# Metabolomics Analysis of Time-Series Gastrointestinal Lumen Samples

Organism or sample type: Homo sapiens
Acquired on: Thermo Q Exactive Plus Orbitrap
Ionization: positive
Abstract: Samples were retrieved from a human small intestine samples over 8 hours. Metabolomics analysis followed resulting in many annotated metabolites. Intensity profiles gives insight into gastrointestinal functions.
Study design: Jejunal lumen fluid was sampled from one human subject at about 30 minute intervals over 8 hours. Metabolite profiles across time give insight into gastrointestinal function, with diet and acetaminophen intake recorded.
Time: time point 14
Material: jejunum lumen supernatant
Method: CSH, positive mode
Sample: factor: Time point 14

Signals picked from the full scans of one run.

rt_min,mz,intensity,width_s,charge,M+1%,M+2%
5.58,214.0353,6.3e5,3,-,-,-
5.58,214.1504,5.2e5,9,-,-,-
5.58,198.1775,3.2e5,16,-,-,-
5.58,1221.8340,2.4e5,3,-,-,-
5.58,214.0679,2.0e5,13,-,-,-
5.58,682.6011,2.0e5,4,1,53,-
5.58,196.1599,1.6e5,70,-,-,-
5.58,1235.8482,1.2e5,2,-,-,-
5.58,214.0748,4.9e5,40,-,-,-
5.58,654.5692,1.9e5,5,-,-,-
5.58,210.0591,1.4e5,5,-,-,-
5.60,659.5249,2.3e5,3,1,44,-
5.60,225.1969,1.5e5,36,-,-,-
5.61,782.5698,6.7e5,5,1,45,-
5.61,1199.7788,6.6e5,4,1,75,33
5.61,1215.7528,3.7e5,3,1,73,39
5.61,497.3984,3.4e5,3,-,-,-
5.61,850.5585,2.2e5,3,1,48,-
5.61,422.3282,1.5e5,4,-,-,-
5.61,198.1966,1.4e5,7,-,-,-
5.61,214.0331,7.2e5,10,1,8,-
5.61,435.3234,6.2e5,25,1,32,-
5.61,449.3393,2.9e5,22,1,36,-
5.61,513.3724,2.6e5,3,-,-,-
5.64,196.1807,1.6e5,7,-,-,-
5.64,803.5459,1.2e5,4,-,-,-
5.64,766.6220,2.0e5,5,1,75,-
5.64,561.5273,1.8e5,4,-,-,-
5.64,582.4565,1.3e5,4,-,-,-
5.66,810.6040,1.5e5,4,1,48,-
5.67,566.4826,6.5e5,4,1,38,-
5.67,561.4514,2.2e5,4,1,42,-
5.67,138.1283,1.3e5,11,-,-,-
5.67,522.5991,1.7e5,5,-,-,-
5.68,803.5701,4.2e5,4,1,41,-
5.68,798.6122,2.2e5,3,1,42,-
5.68,967.6376,2.1e5,3,-,-,-
5.69,214.0295,3.1e5,3,-,-,-
5.69,196.1622,1.7e5,15,-,-,-
5.70,214.1473,6.7e5,5,1,11,-
5.70,787.6076,2.5e5,6,1,32,-
5.70,563.4695,2.5e5,4,1,44,-
5.70,336.2522,1.5e5,24,-,-,-
5.70,294.9400,2.6e5,25,-,-,-
5.70,218.9207,1.8e5,24,-,-,-
5.70,608.5272,1.3e5,4,-,-,-
5.72,538.5217,7.5e5,5,1,42,-
5.73,786.6041,4.7e5,7,-,-,-
5.73,214.1505,4.4e5,2,-,-,-
5.73,520.5107,2.6e5,4,1,49,-
5.73,415.2740,2.5e5,24,-,-,-
5.74,780.5990,1.3e5,3,1,36,-
5.74,158.0198,1.2e5,11,-,-,-
5.74,214.0645,1.3e5,5,-,-,-
5.75,429.2418,6.6e5,23,-,-,-
5.75,216.9235,4.6e5,25,-,-,-
5.75,533.4789,3.6e5,3,1,25,-
5.75,540.8916,2.4e5,24,-,-,-
5.75,318.2417,2.3e5,25,-,-,-
5.75,625.4825,1.7e5,4,1,50,-
5.75,414.8699,1.3e5,8,-,-,-
5.76,430.9153,5.2e5,25,-,-,-
5.76,167.1549,1.3e5,19,-,-,-
5.76,252.0468,1.3e5,9,-,-,-
5.77,534.8748,1.7e5,8,-,-,-
5.77,125.1079,3.9e5,73,-,-,-
5.77,214.0712,2.5e5,9,-,-,-
5.77,283.2757,2.3e5,123,-,-,-
5.77,213.2285,1.5e5,6,-,-,-
5.77,214.1131,1.4e5,4,-,-,-
5.77,239.2257,1.3e5,12,-,-,-
5.78,214.9578,1.5e5,8,-,-,-
5.80,131.1629,7.2e5,28,-,-,-
5.80,691.5149,4.9e5,4,1,45,-
5.80,472.9039,2.5e5,25,-,-,-
5.80,686.5593,2.3e5,4,1,40,-
5.80,587.4667,2.0e5,8,-,-,-
5.80,466.8868,2.0e5,22,-,-,-
5.80,533.3836,1.3e5,3,-,-,-
5.81,659.5248,2.3e5,8,1,45,-
5.81,745.6240,1.2e5,4,-,-,-
5.83,214.0306,4.9e5,5,-,-,-
5.83,297.2914,1.4e5,17,-,-,-
5.83,214.1170,1.5e5,8,-,-,-
5.83,258.1508,1.4e5,4,-,-,-
5.84,214.0354,5.9e5,2,-,-,-
5.84,198.1787,2.1e5,4,-,-,-
5.84,488.8744,2.0e5,23,-,-,-
5.84,211.1943,1.6e5,4,-,-,-
5.85,603.3140,1.9e5,3,-,-,-
5.85,792.5992,1.9e5,6,-,-,-
5.86,776.5772,7.3e5,4,1,60,17
5.87,762.5617,8.5e5,4,1,59,17
5.87,720.5145,7.9e5,4,1,45,14
5.87,692.4831,7.9e5,4,1,53,13
5.87,658.5429,2.0e5,3,-,-,-
5.87,436.3290,1.6e5,14,-,-,-
5.87,574.5193,1.6e5,4,-,-,-
5.87,547.3478,3.4e5,5,1,48,-
5.87,663.4982,3.2e5,4,1,49,-
5.87,675.4566,2.7e5,4,1,43,-
5.87,198.1969,1.4e5,10,-,-,-
5.88,214.1469,6.8e5,9,-,-,-
5.88,629.4568,5.9e5,5,1,39,14
5.88,214.1128,2.1e5,3,-,-,-
5.88,800.6205,2.0e5,3,-,-,-
5.88,196.1806,1.8e5,10,-,-,-
5.88,158.0353,1.3e5,21,-,-,-
5.88,964.7848,1.3e5,6,-,-,-
5.89,636.5592,5.3e5,5,1,51,-
5.89,573.4907,1.6e5,3,-,-,-
5.89,196.1620,1.4e5,8,-,-,-
5.91,220.9351,2.7e5,25,-,-,-
5.91,941.7097,2.0e5,7,1,74,-
5.91,346.8822,1.3e5,8,-,-,-
5.92,560.4730,8.2e5,4,1,33,-
5.92,588.5012,4.7e5,5,1,51,-
5.92,593.4564,4.6e5,4,1,27,-
5.92,616.5339,3.5e5,5,1,55,-
5.92,320.2574,3.4e5,24,-,-,-
5.92,803.5463,2.5e5,8,1,50,-
5.92,652.5535,2.3e5,5,1,43,-
5.92,602.5201,2.3e5,4,-,-,-
5.92,424.8984,2.0e5,24,-,-,-
5.92,553.3707,1.8e5,4,-,-,-
5.92,969.7402,1.6e5,3,1,56,-
5.92,598.8502,1.5e5,12,-,-,-
5.92,668.6212,1.5e5,3,-,-,-
5.93,691.5145,3.4e5,4,1,36,-
5.93,515.4148,2.7e5,3,1,41,-
5.93,812.6204,1.9e5,5,-,-,-
5.93,144.1752,1.6e5,14,-,-,-
5.93,158.1909,1.2e5,10,-,-,-
5.94,624.6426,1.7e5,5,-,-,-
5.94,398.8991,1.4e5,10,-,-,-
5.94,356.9107,2.9e5,24,-,-,-
5.94,158.9647,2.6e5,26,-,-,-
5.94,582.5956,2.0e5,4,-,-,-
5.94,196.1809,1.7e5,5,-,-,-
5.94,686.5589,1.6e5,4,-,-,-
5.94,638.6581,1.4e5,4,1,63,-
5.95,537.5375,5.1e5,4,1,34,-
5.95,559.5189,1.7e5,4,1,46,-
5.95,583.4721,1.3e5,3,1,34,-
5.96,214.1497,6.2e5,5,-,-,-
5.96,288.9232,5.3e5,26,-,-,-
5.96,721.5633,4.5e5,4,1,62,-
5.96,420.8866,3.2e5,24,-,-,-
5.96,352.8990,2.7e5,24,-,-,-
5.96,225.2101,2.0e5,24,-,-,-
5.96,540.5372,1.9e5,6,1,47,-
5.97,279.2330,8.6e5,5,1,18,-
5.97,362.9277,5.5e5,24,-,-,-
5.97,430.2450,2.0e5,6,-,-,-
5.97,562.5192,1.9e5,4,1,25,-
5.98,683.5251,5.3e5,4,-,-,-
5.98,680.5751,3.1e5,5,1,16,-
5.98,606.5478,2.2e5,4,1,42,-
5.98,534.8745,2.0e5,12,-,-,-
5.98,217.1057,1.7e5,20,-,-,-
5.98,278.8944,1.7e5,9,-,-,-
5.98,214.1130,1.5e5,4,-,-,-
5.99,748.6476,2.8e5,3,-,-,-
6.00,718.6374,6.7e5,2,1,41,-
6.00,706.6005,6.0e5,4,1,53,-
6.00,704.6211,4.0e5,2,1,69,-
6.00,125.1078,3.7e5,6,-,-,-
6.00,684.5281,2.9e5,4,-,-,-
6.00,661.5547,2.6e5,2,-,-,-
6.00,690.6061,2.6e5,2,-,-,-
6.00,159.8717,1.6e5,2,-,-,-
6.00,608.8791,1.6e5,24,-,-,-
6.01,637.5540,2.6e5,7,-,-,-
6.02,701.4126,5.3e5,3,1,63,-
6.02,1303.9529,4.1e5,2,-,-,-
6.02,337.2750,2.9e5,3,-,-,-
6.02,1076.7203,2.1e5,2,-,-,-
6.03,214.1093,3.3e5,8,-,-,-
6.03,754.4289,3.0e5,3,-,-,-
6.04,214.1489,6.9e5,4,-,-,-
6.04,152.0625,5.2e5,5,-,-,-
6.04,158.6331,1.4e5,7,-,-,-
6.04,159.0273,1.3e5,5,-,-,-
6.04,135.1020,8.1e5,19,-,-,-
6.04,768.5890,4.5e5,5,-,-,-
6.04,233.0371,4.1e5,5,-,-,-
6.04,328.0828,3.3e5,3,-,-,-
6.04,860.6351,2.9e5,3,-,-,-
6.04,153.0704,2.8e5,4,-,-,-
6.04,213.2285,1.7e5,3,-,-,-
6.04,1400.9984,1.5e5,4,-,-,-
6.04,680.1655,1.3e5,2,-,-,-
6.05,1215.9903,7.6e5,3,-,-,-
6.05,251.0477,5.5e5,4,-,-,-
6.05,170.3683,5.0e5,4,-,-,-
6.05,187.8876,4.7e5,6,-,-,-
6.05,667.4692,4.4e5,4,-,-,-
6.05,170.3727,3.4e5,4,-,-,-
6.05,793.6114,1.6e5,4,-,-,-
6.05,177.3806,1.6e5,7,-,-,-
6.05,858.6173,1.4e5,5,-,-,-
6.06,1428.0280,8.5e5,3,-,-,-
6.06,170.1221,6.3e5,4,-,-,-
6.06,166.1162,6.2e5,4,-,-,-
6.06,149.3232,5.3e5,4,-,-,-
6.06,575.5229,4.8e5,7,1,26,-
6.06,304.1773,4.5e5,3,-,-,-
6.06,648.4317,4.4e5,2,-,-,-
6.06,752.5271,1.8e5,3,-,-,-
6.06,149.4350,1.8e5,4,-,-,-
6.06,664.7773,1.5e5,3,-,-,-
6.06,764.1944,1.4e5,4,-,-,-
6.06,617.5167,8.2e5,8,1,46,-
6.06,607.3940,7.9e5,4,-,-,-
6.06,663.1440,4.4e5,4,-,-,-
6.06,821.4145,3.0e5,5,-,-,-
6.06,231.1239,1.7e5,4,-,-,-
6.06,166.3630,1.6e5,4,-,-,-
6.06,152.3265,1.3e5,3,-,-,-
6.06,166.3663,1.2e5,4,-,-,-
6.07,191.1406,8.8e5,5,2,14,-
6.07,1214.9864,6.6e5,4,-,-,-
6.07,191.1461,6.2e5,5,-,-,-
6.07,187.6422,5.8e5,5,-,-,-
6.07,149.2117,5.8e5,3,-,-,-
6.07,177.1252,5.8e5,6,-,-,-
6.07,599.5052,5.6e5,7,1,28,-
6.07,608.3966,5.5e5,3,-,-,-
6.07,191.3914,4.8e5,5,-,-,-
6.07,177.1300,4.0e5,6,-,-,-
6.07,191.3967,2.9e5,5,-,-,-
6.07,187.8928,2.8e5,6,-,-,-
6.07,177.3762,2.7e5,7,-,-,-
6.07,685.4039,1.9e5,3,-,-,-
6.07,1357.9493,1.6e5,4,-,-,-
6.07,339.2910,1.5e5,3,-,-,-
6.08,1236.9688,8.8e5,5,1,100,47
6.08,1427.0251,8.0e5,4,-,-,-
6.08,214.0307,6.7e5,8,-,-,-
6.08,753.4254,6.4e5,6,-,-,-
6.08,1398.9937,4.5e5,4,1,68,-
6.08,142.0043,4.4e5,47,-,-,-
6.08,1429.0309,4.2e5,4,-,-,-
6.08,792.6096,3.1e5,5,-,-,-
6.08,152.4380,1.5e5,3,-,-,-
6.08,642.5082,1.4e5,4,-,-,-
6.08,680.1510,1.3e5,4,-,-,-
6.09,696.5050,1.5e5,3,-,-,-
6.09,216.0804,1.3e5,7,-,-,-
6.09,639.6422,1.3e5,3,-,-,-
6.10,214.1452,6.0e5,6,-,-,-
6.10,641.5045,5.0e5,4,-,-,-
6.10,754.5739,3.3e5,6,-,-,-
6.10,1076.7202,2.6e5,4,-,-,-
6.10,739.5548,2.0e5,6,-,-,-
6.12,701.4125,7.5e5,4,1,44,-
6.12,213.2281,1.9e5,1,-,-,-
6.12,655.4724,5.9e5,4,1,35,-
6.12,198.1774,3.0e5,8,-,-,-
6.12,1075.7171,2.5e5,5,-,-,-
6.12,218.0852,1.5e5,5,-,-,-
6.13,214.0747,5.7e5,28,-,-,-
6.13,214.1166,2.0e5,2,-,-,-
6.13,196.1809,1.7e5,5,-,-,-
6.13,158.0353,1.3e5,18,-,-,-
6.14,794.6146,8.4e5,5,1,55,-
6.14,609.5308,1.9e5,3,-,-,-
6.14,200.1927,1.7e5,29,-,-,-
6.15,520.4744,2.4e5,4,1,46,-
6.15,613.4821,2.0e5,2,-,-,-
6.16,239.2256,1.5e5,6,-,-,-
6.17,362.9277,5.7e5,15,-,-,-
6.17,198.1967,1.4e5,5,-,-,-
6.17,548.5064,1.2e5,4,-,-,-
6.18,346.8822,1.5e5,2,-,-,-
6.18,130.1617,1.5e5,10,-,-,-
6.18,534.8746,1.5e5,13,-,-,-
6.19,689.5140,5.9e5,4,1,44,9
6.19,320.2574,3.1e5,22,-,-,-
6.19,718.6372,2.8e5,5,-,-,-
6.19,684.5588,2.0e5,4,1,63,-
6.19,213.2287,1.8e5,3,-,-,-
6.19,705.4880,1.5e5,2,-,-,-
6.19,598.8505,1.5e5,3,-,-,-
6.20,187.0582,2.3e5,27,-,-,-
6.20,762.6037,1.8e5,5,1,43,-
6.20,805.5839,1.2e5,2,-,-,-
6.21,192.1391,2.3e5,24,-,-,-
6.21,214.0676,1.7e5,7,-,-,-
6.21,414.8698,1.2e5,5,-,-,-
6.22,622.5430,5.2e5,4,1,52,-
6.22,704.6216,5.0e5,4,1,47,-
6.22,218.9207,2.0e5,14,-,-,-
6.22,424.8984,1.7e5,8,-,-,-
6.22,601.4827,1.7e5,5,1,55,-
6.22,436.3288,1.5e5,6,-,-,-
6.22,650.5747,1.5e5,4,-,-,-
6.22,661.5551,1.5e5,4,-,-,-
6.22,580.5329,1.5e5,3,-,-,-
6.22,211.1945,1.4e5,2,-,-,-
6.22,637.5534,1.4e5,1,-,-,-
6.22,366.3745,1.3e5,6,-,-,-
6.22,719.6409,1.2e5,4,-,-,-
6.22,288.9232,5.0e5,17,-,-,-
6.22,643.4725,2.6e5,4,1,47,-
6.22,563.5060,2.5e5,4,1,47,-
6.22,294.9401,2.4e5,16,-,-,-
6.22,608.5636,2.0e5,5,1,44,-
6.22,585.4872,1.6e5,4,1,26,-
6.22,278.8944,1.6e5,15,-,-,-
6.22,281.2487,1.3e5,4,-,-,-
6.22,675.5696,1.2e5,4,-,-,-
6.23,196.1599,1.9e5,20,-,-,-
6.24,498.9028,1.3e5,8,-,-,-
6.25,198.1774,2.5e5,3,-,-,-
6.25,214.1129,1.8e5,3,-,-,-
6.25,196.1802,1.7e5,4,-,-,-
6.25,131.1634,6.3e5,5,-,-,-
6.25,569.5717,1.7e5,5,-,-,-
6.25,864.6562,1.4e5,4,-,-,-
6.26,158.9647,2.9e5,26,-,-,-
6.26,788.6193,2.4e5,6,1,43,-
6.27,430.9153,6.5e5,16,-,-,-
6.27,420.8865,3.2e5,13,-,-,-
6.27,213.2287,2.0e5,3,-,-,-
6.27,214.9578,1.9e5,2,-,-,-
6.27,196.1806,1.7e5,13,-,-,-
6.27,466.8868,1.7e5,14,-,-,-
6.28,135.1021,6.4e5,16,-,-,-
6.29,429.2417,6.3e5,15,1,38,-
6.29,568.5687,3.7e5,7,-,-,-
6.29,356.9107,3.1e5,15,-,-,-
6.29,318.2417,2.5e5,22,-,-,-
6.29,220.9352,2.2e5,24,-,-,-
6.29,488.8741,2.2e5,13,-,-,-
6.29,336.2521,1.9e5,21,-,-,-
6.30,216.9235,4.6e5,15,-,-,-
6.30,352.8990,2.9e5,14,-,-,-
6.30,803.5468,2.6e5,13,1,58,-
6.30,217.1056,1.7e5,11,-,-,-
6.30,258.1507,1.5e5,8,-,-,-
6.30,398.8992,1.4e5,4,-,-,-
6.30,530.8622,1.2e5,6,-,-,-
6.30,237.0773,1.2e5,4,-,-,-
6.31,214.0336,7.2e5,6,1,12,-
6.31,608.8790,2.2e5,14,-,-,-
6.31,252.0466,1.5e5,5,-,-,-
6.32,540.8916,2.4e5,15,-,-,-
6.32,550.6309,8.8e5,5,1,41,9
6.32,472.9039,3.0e5,15,-,-,-
6.32,225.2101,2.3e5,24,-,-,-
6.32,214.9576,1.6e5,4,-,-,-
6.34,196.1620,1.6e5,6,-,-,-
6.34,214.0642,1.3e5,5,-,-,-
6.35,584.5272,3.3e5,5,1,39,-
6.35,449.3392,2.5e5,10,1,32,-
6.35,605.4567,2.3e5,3,1,43,-
6.35,210.0592,1.3e5,8,-,-,-
6.36,198.1775,3.0e5,5,-,-,-
6.36,178.1233,1.2e5,8,-,-,-
6.38,214.0306,5.9e5,3,-,-,-
6.38,579.5373,1.4e5,3,-,-,-
6.38,334.2365,1.3e5,4,-,-,-
6.38,968.4832,1.2e5,5,-,-,-
6.39,660.5590,8.5e5,4,1,47,-
6.39,764.5208,7.5e5,6,1,57,16
6.39,435.3234,5.9e5,19,-,-,-
6.39,832.5093,3.9e5,5,1,44,-
6.39,681.4876,2.9e5,5,1,47,-
6.39,564.5006,2.2e5,5,1,45,-
6.39,900.4961,1.7e5,6,1,57,-
6.39,569.4562,1.6e5,5,-,-,-
6.39,214.0356,6.7e5,3,-,-,-
6.39,259.1485,5.0e5,59,-,-,-
6.39,142.0043,3.6e5,12,-,-,-
6.39,214.1096,2.9e5,11,-,-,-
6.40,688.5910,3.2e5,4,1,55,-
6.40,142.9968,2.9e5,50,-,-,-
6.40,450.3594,1.8e5,10,-,-,-
6.40,566.5530,1.5e5,4,-,-,-
6.42,680.6215,6.1e5,9,1,54,-
6.42,593.5154,2.0e5,3,-,-,-
6.42,694.6368,8.3e5,9,1,47,-
6.42,1208.0082,8.3e5,5,1,82,38
6.42,683.4862,5.1e5,7,-,-,-
6.42,339.2907,4.4e5,4,-,-,-
6.42,1005.7780,4.1e5,6,-,-,-
6.42,311.2591,3.7e5,3,-,-,-
6.42,608.5641,2.8e5,4,1,52,-
6.42,436.3289,2.2e5,15,-,-,-
6.42,618.5077,2.2e5,6,-,-,-
6.42,298.2753,2.1e5,14,-,-,-
6.42,580.5323,1.7e5,3,-,-,-
6.42,648.5585,1.6e5,5,-,-,-
6.42,153.8717,1.5e5,7,-,-,-
6.42,588.5356,1.3e5,5,-,-,-
6.43,585.4874,1.7e5,5,-,-,-
6.43,488.8744,1.4e5,6,-,-,-
6.44,281.2489,1.7e5,4,-,-,-
6.44,673.4569,1.5e5,6,1,35,-
